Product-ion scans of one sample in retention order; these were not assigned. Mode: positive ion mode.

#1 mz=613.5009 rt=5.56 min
strong (>30%): 611.486 613.501

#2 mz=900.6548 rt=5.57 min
strong (>30%): 117.052 133.051 175.103 186.096 233.154 283.246 311.279 447.288 505.333 563.371 679.463 737.507
medium (5-30%): 157.090 177.084 231.154 275.183 284.248 291.200 389.239 621.419 795.551 853.593

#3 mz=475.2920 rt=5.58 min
strong (>30%): 251.026 307.094 363.160
medium (5-30%): 252.031 308.097 364.163 419.227 473.341
weak (<5%): 269.041

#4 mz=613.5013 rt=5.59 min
strong (>30%): 613.501
medium (5-30%): 611.485

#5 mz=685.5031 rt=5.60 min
strong (>30%): 685.504
medium (5-30%): 682.531 683.543
weak (<5%): 320.258 329.143 378.308 437.321 439.297 495.257 513.254 514.250 551.328 553.404 567.424 568.432 569.318 570.325 600.441 609.473 621.498 681.540 683.434

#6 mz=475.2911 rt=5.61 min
strong (>30%): 251.026 307.094 363.161
medium (5-30%): 252.029 308.097 364.164
weak (<5%): 419.231 473.342

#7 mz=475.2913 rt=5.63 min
strong (>30%): 251.026 307.094 363.161
medium (5-30%): 252.030 308.097 364.163 419.229
weak (<5%): 473.341

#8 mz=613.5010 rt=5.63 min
strong (>30%): 613.500
medium (5-30%): 611.487
weak (<5%): 137.022 138.057 191.078 197.053 237.085 251.110 269.079 295.099 311.130 325.263 353.156 385.171 565.910 610.081 610.420 610.511 611.341

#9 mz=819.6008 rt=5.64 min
strong (>30%): 819.601
medium (5-30%): 815.630 816.629 817.594 817.623
weak (<5%): 111.043 121.027 137.021 175.082 181.046 195.075 217.079 237.089 239.068 283.244 284.248 291.175 323.287 363.213 369.216 445.209 817.466

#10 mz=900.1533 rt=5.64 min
strong (>30%): 99.038 117.052 157.091 175.104 186.097 233.152 283.246 389.241 447.285 505.328 563.373 564.378 621.419 679.463 680.468 737.506 795.547 853.593
medium (5-30%): 215.122 291.200 738.511 796.543

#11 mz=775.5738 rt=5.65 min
strong (>30%): 775.573
medium (5-30%): 772.601 773.561
weak (<5%): 123.004 133.050 175.108 385.167 447.290 491.291 599.409 771.594

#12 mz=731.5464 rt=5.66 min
strong (>30%): 731.546
medium (5-30%): 729.528
weak (<5%): 447.270 687.444 697.559 728.010 728.516 728.579 729.021 729.445

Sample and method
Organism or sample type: Pseudo-nitzschia multistriata
Acquired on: impact HD
Extract: methanol; C18 solid phase extraction
Material: culture supernatant (exometabolome)
Title: Pseudo-nitzschia multistriata
Repository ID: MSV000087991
